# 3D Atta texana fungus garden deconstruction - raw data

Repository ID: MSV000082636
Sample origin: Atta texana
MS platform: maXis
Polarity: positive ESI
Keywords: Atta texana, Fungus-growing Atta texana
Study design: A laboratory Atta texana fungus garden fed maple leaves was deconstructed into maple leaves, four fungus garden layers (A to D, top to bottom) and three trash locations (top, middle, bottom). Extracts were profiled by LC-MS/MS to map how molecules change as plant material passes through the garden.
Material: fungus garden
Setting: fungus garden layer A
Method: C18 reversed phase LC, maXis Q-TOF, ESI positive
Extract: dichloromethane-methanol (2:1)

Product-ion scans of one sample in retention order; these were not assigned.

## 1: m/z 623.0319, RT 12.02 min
<pre>
266.926 : 15.4
331.957 : 35.0
393.962 : 16.4
413.975 : 17.8
415.967 : 28.4
455.995 : 18.6
457.979 : 15.6
475.992 : 28.2
477.987 : 47.4
540.006 : 85.8
558.014 : 35.7
559.026 : 14.5
621.412 : 20.4
623.029 : 100.0
</pre>

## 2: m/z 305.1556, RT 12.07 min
<pre>
110.097 : 4.8
116.965 : 5.1
135.965 : 5.7
212.244 : 4.7
261.139 : 7.1
287.169 : 4.7
303.143 : 12.8
305.155 : 100.0
</pre>

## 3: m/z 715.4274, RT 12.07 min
<pre>
124.935 : 15.3
135.111 : 11.1
142.946 : 11.3
437.203 : 34.8
459.184 : 38.1
460.187 : 11.1
573.485 : 32.7
597.483 : 12.6
599.511 : 14.5
615.497 : 17.7
616.500 : 13.8
619.466 : 8.9
621.486 : 25.0
715.429 : 100.0
</pre>

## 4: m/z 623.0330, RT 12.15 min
<pre>
289.941 : 6.7
331.950 : 10.5
351.958 : 7.6
393.969 : 18.6
413.974 : 14.2
415.975 : 11.5
455.988 : 21.4
457.983 : 5.7
475.992 : 18.2
477.987 : 35.1
540.005 : 89.5
541.005 : 8.5
558.015 : 34.3
623.031 : 100.0
</pre>

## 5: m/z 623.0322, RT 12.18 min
<pre>
287.947 : 6.6
289.942 : 6.3
331.952 : 14.2
351.957 : 8.8
393.969 : 21.0
413.977 : 18.7
415.972 : 16.6
455.986 : 20.1
475.993 : 29.0
477.989 : 41.2
540.004 : 100.0
541.005 : 10.4
558.015 : 25.0
623.032 : 93.7
</pre>

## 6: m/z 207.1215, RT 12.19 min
<pre>
122.102 : 5.1
123.085 : 11.4
124.086 : 24.2
134.090 : 5.7
142.062 : 6.9
148.085 : 100.0
148.114 : 6.3
149.088 : 19.0
164.093 : 5.8
165.109 : 36.2
166.071 : 5.7
166.089 : 5.4
166.114 : 11.2
193.073 : 5.8
</pre>

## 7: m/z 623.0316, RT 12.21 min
<pre>
290.926 : 8.2
331.951 : 16.9
393.969 : 21.5
395.965 : 9.1
413.976 : 17.2
415.969 : 11.2
455.987 : 18.9
457.984 : 10.4
475.995 : 27.8
477.989 : 34.6
540.007 : 86.9
541.010 : 14.3
558.016 : 42.6
623.032 : 100.0
</pre>

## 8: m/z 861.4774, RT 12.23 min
<pre>
226.946 : 7.3
283.016 : 13.2
284.018 : 3.8
583.248 : 15.9
584.251 : 4.2
591.497 : 7.0
592.491 : 4.0
605.233 : 18.0
606.237 : 5.4
607.259 : 5.0
609.264 : 6.9
635.471 : 6.5
637.481 : 5.0
861.477 : 100.0
</pre>

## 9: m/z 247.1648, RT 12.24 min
<pre>
107.058 : 9.4
124.084 : 100.0
125.087 : 9.1
148.084 : 30.7
149.087 : 5.9
165.111 : 10.2
189.110 : 3.3
</pre>

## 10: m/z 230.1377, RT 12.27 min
<pre>
107.057 : 10.2
108.061 : 6.8
121.072 : 8.8
124.085 : 13.6
125.067 : 6.1
131.057 : 10.4
148.084 : 91.2
149.078 : 26.9
172.087 : 12.9
173.081 : 6.3
189.115 : 21.2
190.097 : 12.5
228.127 : 6.6
230.136 : 100.0
</pre>

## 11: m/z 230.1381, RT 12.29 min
<pre>
107.059 : 11.6
124.083 : 23.0
125.085 : 3.2
131.057 : 3.0
147.119 : 2.3
148.084 : 49.0
149.078 : 14.6
150.080 : 2.5
172.082 : 6.2
189.110 : 21.0
190.111 : 8.1
202.113 : 2.1
203.121 : 2.2
230.139 : 100.0
</pre>

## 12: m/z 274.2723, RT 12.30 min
<pre>
102.087 : 5.9
106.085 : 15.8
174.079 : 4.4
191.099 : 4.7
198.138 : 4.9
228.117 : 4.2
230.137 : 7.5
230.247 : 4.4
231.139 : 8.9
254.245 : 8.0
255.243 : 5.6
255.265 : 4.6
256.259 : 16.7
274.271 : 100.0
</pre>
